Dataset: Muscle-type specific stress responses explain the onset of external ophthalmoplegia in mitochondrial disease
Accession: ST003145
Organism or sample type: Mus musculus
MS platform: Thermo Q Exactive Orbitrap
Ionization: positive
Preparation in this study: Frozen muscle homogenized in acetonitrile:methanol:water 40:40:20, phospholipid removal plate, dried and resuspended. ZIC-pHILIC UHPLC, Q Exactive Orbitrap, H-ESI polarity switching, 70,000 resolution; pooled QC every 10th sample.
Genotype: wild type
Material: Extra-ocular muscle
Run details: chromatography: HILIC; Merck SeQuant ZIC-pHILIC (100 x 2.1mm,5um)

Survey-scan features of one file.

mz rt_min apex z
102.091 17.98 3.7e5 -
58.065 17.98 1.9e5 -
143.040 18.00 2.9e5 -
113.090 18.06 3.8e5 -
139.123 18.10 3.4e5 -
104.071 18.12 1.3e6 -
69.045 18.12 2.9e5 -
83.060 18.23 6.5e5 -
255.097 18.23 2.2e5 1
58.065 18.25 1.8e5 -
136.022 18.27 4.7e5 -
104.071 18.31 1.2e6 -
136.022 18.33 5.0e5 -
59.061 18.39 1.0e6 -
95.060 18.39 3.1e5 -
58.065 18.39 2.0e5 -
114.066 18.41 1.8e6 -
139.018 18.41 1.2e6 -
69.045 18.41 3.0e5 -
139.123 18.45 3.4e5 -
83.060 18.57 6.0e5 -
177.958 18.65 1.0e5 -
58.065 18.67 1.8e5 -
137.071 18.73 6.5e5 -
139.123 18.77 3.4e5 -
118.082 18.77 1.1e5 -
136.022 18.89 5.4e5 -
58.065 18.91 1.9e5 -
83.060 18.95 5.9e5 -
137.071 19.07 1.4e6 1
132.077 19.07 6.9e5 -
139.123 19.07 3.6e5 -
118.082 19.11 1.2e5 -
61.040 19.13 7.3e5 -
69.045 19.15 3.2e5 -
58.065 19.17 1.8e5 -
104.071 19.19 1.7e6 -
137.071 19.19 1.5e6 -
139.018 19.19 1.4e6 -
83.060 19.19 7.1e5 -
143.040 19.19 4.4e5 -
139.123 19.19 3.9e5 -
182.024 19.19 2.2e5 -
136.022 19.21 6.2e5 -
58.065 19.23 1.7e5 -
72.081 19.25 4.1e5 -
69.045 19.27 3.1e5 -
139.123 19.45 3.6e5 -
136.022 19.55 5.2e5 -
139.123 19.57 4.1e5 -
58.065 19.59 1.8e5 -
199.990 19.59 1.2e5 -
112.087 19.67 1.9e6 -
59.061 19.67 1.0e6 -
97.991 19.73 7.7e5 -
212.106 19.73 9.7e4 -
112.087 19.80 1.8e6 -
58.065 19.80 1.7e5 -
118.083 19.80 1.1e5 -
59.061 19.92 8.4e5 -
82.014 19.92 1.5e5 -
58.065 20.02 1.8e5 -
112.087 20.12 1.4e6 -
59.061 20.12 8.9e5 -
136.022 20.12 5.2e5 -
139.123 20.12 4.0e5 -
61.040 20.18 6.8e5 -
58.065 20.24 1.7e5 -
118.082 20.24 1.1e5 -
74.094 20.24 1.1e5 -
136.022 20.26 4.8e5 -
83.060 20.26 4.1e5 -
139.123 20.26 3.8e5 -
59.061 20.34 9.0e5 -
97.991 20.34 7.4e5 -
83.060 20.38 3.8e5 -
58.065 20.38 1.7e5 -
136.022 20.40 5.2e5 -
112.087 20.42 1.3e6 -
197.017 20.48 1.2e5 -
143.040 20.50 4.4e5 -
284.197 20.50 4.3e5 1
139.123 20.50 3.8e5 -
83.060 20.50 3.7e5 -
198.001 20.50 1.3e5 -
119.040 20.52 3.4e5 -
217.008 20.54 9.8e4 -
58.065 20.56 1.7e5 -
61.040 20.62 6.9e5 -
136.022 20.62 5.5e5 -
212.085 20.62 1.1e5 -
140.997 20.62 1.0e5 -
139.123 20.64 3.8e5 -
136.022 20.74 5.0e5 -
148.097 20.74 3.0e5 -
118.082 20.78 1.2e5 -
212.103 20.78 1.0e5 -
97.991 20.86 8.0e5 -
104.071 20.88 1.3e6 -
123.040 20.88 1.1e6 1
112.087 20.88 1.0e6 -
83.060 20.88 4.5e5 -
141.051 20.88 1.8e5 1
58.065 20.88 1.7e5 -
139.018 20.90 1.4e6 1
124.041 20.90 1.3e5 -
155.982 20.92 1.0e5 -
97.991 20.96 7.5e5 -
197.008 20.96 2.5e5 -
58.065 20.96 1.8e5 -
212.986 20.96 1.7e5 -
171.959 20.96 1.5e5 -
181.031 20.96 9.6e4 -
132.077 21.04 4.5e5 -
139.123 21.06 3.7e5 -
83.060 21.12 7.7e5 -
112.087 21.16 1.1e6 -
372.066 21.16 3.2e5 1
251.000 21.16 2.8e5 -
252.997 21.16 1.7e5 -
98.984 21.16 1.6e5 -
346.032 21.16 1.6e5 -
344.035 21.16 1.4e5 -
111.092 21.16 1.4e5 -
284.961 21.16 9.8e4 -
376.060 21.16 9.8e4 -
331.002 21.18 7.2e5 1
132.077 21.18 4.3e5 -
177.055 21.18 1.6e5 -
416.373 21.18 9.5e4 1
288.253 21.20 2.1e5 -
436.342 21.20 1.6e5 1
69.045 21.22 3.5e5 -
163.075 21.22 1.1e5 -
392.288 21.22 9.4e4 -
113.107 21.24 2.4e5 -
174.992 21.24 9.9e4 -
464.373 21.26 2.4e5 1
223.097 21.26 1.1e5 -
149.023 21.28 5.6e5 1
391.284 21.28 3.8e5 -
279.159 21.28 3.3e5 -
115.123 21.28 2.1e5 -
516.426 21.28 1.5e5 1
383.399 21.28 9.6e4 -
419.315 21.32 4.9e5 1
544.457 21.32 1.2e5 1
214.126 21.32 1.1e5 -
680.480 21.32 1.1e5 1
220.170 21.34 9.8e4 -
338.342 21.35 1.0e6 1
228.232 21.35 2.8e5 1
256.263 21.35 1.7e5 1
226.123 21.35 1.7e5 -
327.078 21.35 1.3e5 1
172.170 21.35 1.3e5 -
200.201 21.38 1.1e5 -
366.373 21.39 1.4e5 -
434.198 21.39 9.3e4 -
404.187 21.41 2.3e5 1
225.196 21.41 1.1e5 -
144.982 21.46 7.5e5 -
122.096 21.46 1.1e5 -
163.123 21.46 9.4e4 -
114.066 21.48 1.6e6 -
198.185 21.48 8.8e5 -
83.060 21.52 1.9e6 -
158.096 21.54 6.4e5 1
222.103 21.54 3.1e5 1
264.124 21.54 1.6e5 1
199.189 21.54 1.1e5 -
213.102 21.67 1.2e5 1
233.111 21.72 2.3e5 1
198.128 21.82 1.9e5 -
300.992 21.98 1.9e5 1
288.150 21.98 1.0e5 -
202.180 22.00 8.1e5 1
144.982 22.00 6.1e5 -
114.066 22.02 1.8e6 -
104.071 22.02 1.3e6 -
193.002 22.20 9.8e4 -
136.022 22.54 3.5e5 -
114.066 22.60 1.8e6 -
104.071 22.60 1.2e6 -
82.053 22.60 1.0e6 -
114.066 22.72 1.7e6 -
104.071 22.72 1.1e6 -
82.053 22.78 8.4e5 -
114.066 22.98 1.8e6 -
104.071 22.98 1.2e6 -
82.053 22.98 9.9e5 -
114.066 23.08 1.7e6 -
104.071 23.08 1.1e6 -
171.113 23.24 1.4e6 -
132.077 23.24 1.2e5 -
114.066 23.26 1.8e6 -
104.071 23.26 1.3e6 -
82.053 23.44 1.0e6 -
104.071 23.58 1.2e6 -
160.076 23.62 1.2e6 -
114.066 23.66 1.6e6 -
104.071 23.74 1.3e6 -
104.071 23.82 1.2e6 -
83.060 23.90 2.3e6 -
